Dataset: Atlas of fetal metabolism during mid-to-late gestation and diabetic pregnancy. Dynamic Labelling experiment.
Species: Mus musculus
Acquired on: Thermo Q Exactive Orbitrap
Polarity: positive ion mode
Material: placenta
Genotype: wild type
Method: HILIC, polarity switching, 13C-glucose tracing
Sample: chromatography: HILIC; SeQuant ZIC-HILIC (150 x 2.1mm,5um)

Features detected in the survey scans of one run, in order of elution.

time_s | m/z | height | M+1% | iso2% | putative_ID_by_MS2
28 | 79.022 | 1.4e5 | - | - |
35 | 171.112 | 2.8e5 | - | - | C8H15N2O2+
35 | 234.917 | 1.1e5 | - | - |
35 | 274.909 | 9.9e4 | 2 | - |
91 | 884.541 | 3.5e5 | 61 | - |
94 | 504.323 | 2.4e6 | 32 | - |
94 | 234.077 | 8.0e5 | 7 | 5 |
94 | 487.296 | 7.1e5 | 31 | - |
94 | 836.542 | 5.8e5 | 53 | 25 |
94 | 904.589 | 4.3e5 | - | - |
94 | 385.273 | 3.3e5 | - | - |
94 | 627.533 | 3.0e5 | - | - |
94 | 812.543 | 2.8e5 | - | - |
94 | 788.543 | 2.5e5 | - | - |
94 | 887.562 | 2.0e5 | 51 | - |
94 | 250.050 | 1.6e5 | 6 | 7 |
94 | 239.138 | 1.5e5 | 13 | - |
94 | 193.094 | 1.0e5 | - | - |
97 | 299.257 | 2.3e5 | - | - |
100 | 748.525 | 4.1e5 | 42 | - |
100 | 792.551 | 3.0e5 | 52 | - |
100 | 768.551 | 2.4e5 | - | - |
100 | 724.525 | 2.4e5 | - | - |
100 | 219.174 | 1.7e5 | - | - |
103 | 338.341 | 1.0e6 | 21 | - |
103 | 485.288 | 6.2e5 | - | - |
103 | 149.023 | 4.7e5 | - | - |
103 | 452.321 | 4.2e5 | - | - |
103 | 135.080 | 3.6e5 | - | - |
103 | 854.566 | 2.5e5 | - | - |
103 | 244.191 | 2.5e5 | - | - |
103 | 391.283 | 2.0e5 | - | - |
103 | 209.153 | 1.9e5 | - | - |
103 | 663.452 | 1.9e5 | - | - |
103 | 95.086 | 1.9e5 | - | - |
103 | 700.571 | 1.7e5 | - | - |
106 | 282.278 | 7.3e8 | 20 | 2 |
106 | 563.550 | 1.3e8 | 39 | 8 | C36H71N2O2+
106 | 280.263 | 1.2e8 | 20 | 4 |
106 | 561.534 | 3.0e7 | 40 | - |
106 | 284.294 | 2.7e7 | 19 | 2 |
106 | 265.252 | 1.9e7 | 19 | 2 | C18H33O+
106 | 263.236 | 1.8e7 | 18 | - | C18H31O+
106 | 247.242 | 6.9e6 | 20 | - | C18H31+
106 | 782.567 | 5.0e6 | 43 | - |
106 | 245.226 | 4.7e6 | 19 | - |
106 | 758.567 | 3.9e6 | 50 | - | PC 34:2, C42H80NO8P [M+H]+
106 | 310.309 | 3.3e6 | 27 | - |
106 | 298.273 | 3.0e6 | 21 | - |
106 | 304.260 | 2.8e6 | 21 | - |
106 | 559.519 | 2.5e6 | 32 | - |
106 | 806.567 | 2.1e6 | 70 | - |
106 | 198.185 | 2.0e6 | 11 | - |
106 | 184.169 | 1.9e6 | 13 | - |
106 | 302.244 | 1.7e6 | - | - |
106 | 212.200 | 1.5e6 | 16 | - |
106 | 109.101 | 1.5e6 | - | - |
106 | 170.154 | 1.5e6 | 11 | - |
106 | 70.569 | 1.4e6 | - | - |
106 | 156.138 | 1.4e6 | - | - |
106 | 226.216 | 1.4e6 | - | - |
106 | 142.122 | 1.3e6 | - | - |
106 | 591.580 | 1.2e6 | 52 | - |
106 | 240.232 | 1.2e6 | - | - |
106 | 118.065 | 1.1e6 | - | - |
106 | 135.117 | 1.1e6 | - | - |
106 | 149.132 | 1.1e6 | - | - |
106 | 312.325 | 9.9e5 | 17 | - |
106 | 114.091 | 8.8e5 | - | - |
106 | 163.148 | 8.5e5 | - | - |
106 | 128.107 | 7.3e5 | - | - |
106 | 834.598 | 6.6e5 | 62 | 21 |
106 | 165.163 | 6.2e5 | - | - |
106 | 191.179 | 6.1e5 | - | - |
106 | 83.085 | 6.0e5 | - | - |
106 | 780.551 | 5.8e5 | 52 | - |
106 | 121.101 | 5.6e5 | - | - |
106 | 196.169 | 5.4e5 | - | - |
106 | 72.044 | 4.9e5 | - | - |
106 | 226.180 | 4.8e5 | - | - |
106 | 153.127 | 4.8e5 | - | - |
106 | 830.566 | 4.5e5 | 46 | - |
106 | 107.086 | 4.5e5 | - | - |
106 | 224.200 | 4.5e5 | - | - |
106 | 167.143 | 4.5e5 | - | - |
106 | 179.179 | 4.3e5 | - | - |
106 | 210.185 | 4.3e5 | - | - |
106 | 123.117 | 4.3e5 | - | - |
106 | 170.117 | 4.2e5 | - | - |
106 | 182.154 | 4.1e5 | - | - |
106 | 111.081 | 4.1e5 | - | - |
106 | 177.163 | 3.9e5 | - | - |
106 | 756.552 | 3.8e5 | 46 | - |
106 | 153.091 | 3.7e5 | - | - |
106 | 832.581 | 3.7e5 | 41 | - |
106 | 139.111 | 3.5e5 | - | - |
106 | 125.096 | 3.4e5 | - | - |
106 | 151.148 | 3.4e5 | - | - |
106 | 137.132 | 3.3e5 | - | - |
106 | 181.158 | 3.2e5 | - | - |
